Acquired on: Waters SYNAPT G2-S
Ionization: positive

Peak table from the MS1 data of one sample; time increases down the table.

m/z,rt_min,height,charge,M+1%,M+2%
593.346,9.83,1.0e3,-,-,-
684.526,9.83,8.1e2,1,46,-
622.447,9.83,6.2e2,-,-,-
577.373,9.83,5.7e2,-,-,-
640.495,9.83,4.4e2,-,-,-
607.363,9.83,3.9e2,-,-,-
758.226,9.83,3.7e2,-,-,-
602.435,9.83,3.5e2,-,-,-
579.449,9.83,3.3e2,-,-,-
640.503,9.85,5.9e2,-,-,-
623.475,9.85,5.0e2,-,-,-
836.613,9.85,4.9e2,-,-,-
723.539,9.85,4.4e2,-,-,-
790.577,9.85,4.1e2,-,-,-
313.186,9.85,3.6e2,-,-,-
171.120,9.85,2.9e2,-,-,-
189.114,9.85,2.5e2,-,-,-
637.466,9.85,2.4e2,-,-,-
627.664,9.86,1.0e3,-,-,-
675.505,9.86,3.8e2,-,-,-
291.141,9.86,3.7e2,-,-,-
743.523,9.86,3.7e2,-,-,-
148.087,9.86,3.5e2,-,-,-
721.574,9.86,2.8e2,-,-,-
738.583,9.86,2.6e2,-,-,-
406.329,9.88,7.6e2,-,-,-
584.475,9.88,4.0e2,-,-,-
420.344,9.88,3.7e2,-,-,-
782.574,9.88,3.7e2,-,-,-
411.396,9.88,3.5e2,-,-,-
706.510,9.88,3.3e2,-,-,-
691.511,9.88,3.0e2,-,-,-
575.099,9.88,3.0e2,-,-,-
773.572,9.88,2.8e2,-,-,-
103.076,9.88,2.1e2,-,-,-
776.538,9.90,8.1e2,-,-,-
881.762,9.90,8.0e2,-,-,-
551.342,9.90,7.5e2,-,-,-
523.340,9.90,7.4e2,-,-,-
758.569,9.90,5.8e2,-,-,-
507.368,9.90,5.5e2,-,-,-
739.575,9.90,3.9e2,-,-,-
733.557,9.90,3.5e2,-,-,-
744.549,9.90,3.4e2,-,-,-
594.376,9.90,3.0e2,-,-,-
631.575,9.90,2.3e2,-,-,-
742.619,9.91,4.2e2,-,-,-
599.444,9.91,4.2e2,-,-,-
195.123,9.91,4.0e2,-,-,-
354.285,9.91,4.0e2,-,-,-
194.118,9.91,3.8e2,-,-,-
815.613,9.91,3.1e2,-,-,-
583.470,9.91,2.9e2,-,-,-
218.156,9.91,2.9e2,-,-,-
550.431,9.91,2.7e2,-,-,-
593.348,9.91,2.3e2,-,-,-
785.597,9.91,2.3e2,-,-,-
268.265,9.91,1.8e2,-,-,-
859.613,9.93,3.4e2,-,-,-
397.293,9.95,8.5e2,-,-,-
173.079,9.95,4.8e2,-,-,-
377.327,9.95,3.7e2,-,-,-
815.592,9.95,3.7e2,-,-,-
628.668,9.95,3.3e2,-,-,-
787.573,9.95,3.1e2,-,-,-
820.568,9.95,2.8e2,-,-,-
703.445,9.95,2.6e2,-,-,-
103.956,9.98,1.0e3,-,-,-
731.530,9.98,4.6e2,-,-,-
656.496,9.98,4.4e2,-,-,-
787.590,9.98,4.3e2,-,-,-
700.569,9.98,4.3e2,-,-,-
662.590,9.98,3.2e2,-,-,-
527.247,9.98,3.0e2,-,-,-
639.488,9.98,2.7e2,-,-,-
539.376,9.99,6.2e2,-,-,-
742.566,9.99,5.9e2,-,-,-
943.696,9.99,5.2e2,-,-,-
865.678,9.99,2.9e2,-,-,-
600.473,9.99,2.9e2,-,-,-
1046.848,9.99,2.7e2,-,-,-
635.394,9.99,2.3e2,-,-,-
489.292,10.01,8.3e2,-,-,-
839.291,10.01,8.3e2,1,37,-
689.489,10.01,7.2e2,-,-,-
698.595,10.01,6.8e2,-,-,-
820.619,10.01,6.5e2,-,-,-
745.538,10.01,6.0e2,-,-,-
1078.825,10.01,4.8e2,-,-,-
622.469,10.01,4.5e2,-,-,-
931.753,10.01,4.4e2,-,-,-
759.567,10.01,4.2e2,-,-,-
511.400,10.01,4.1e2,-,-,-
640.590,10.01,3.8e2,-,-,-
627.431,10.01,3.6e2,-,-,-
833.242,10.01,3.6e2,-,-,-
789.588,10.01,3.5e2,-,-,-
567.388,10.01,3.5e2,-,-,-
1002.816,10.01,3.3e2,-,-,-
418.265,10.01,3.1e2,-,-,-
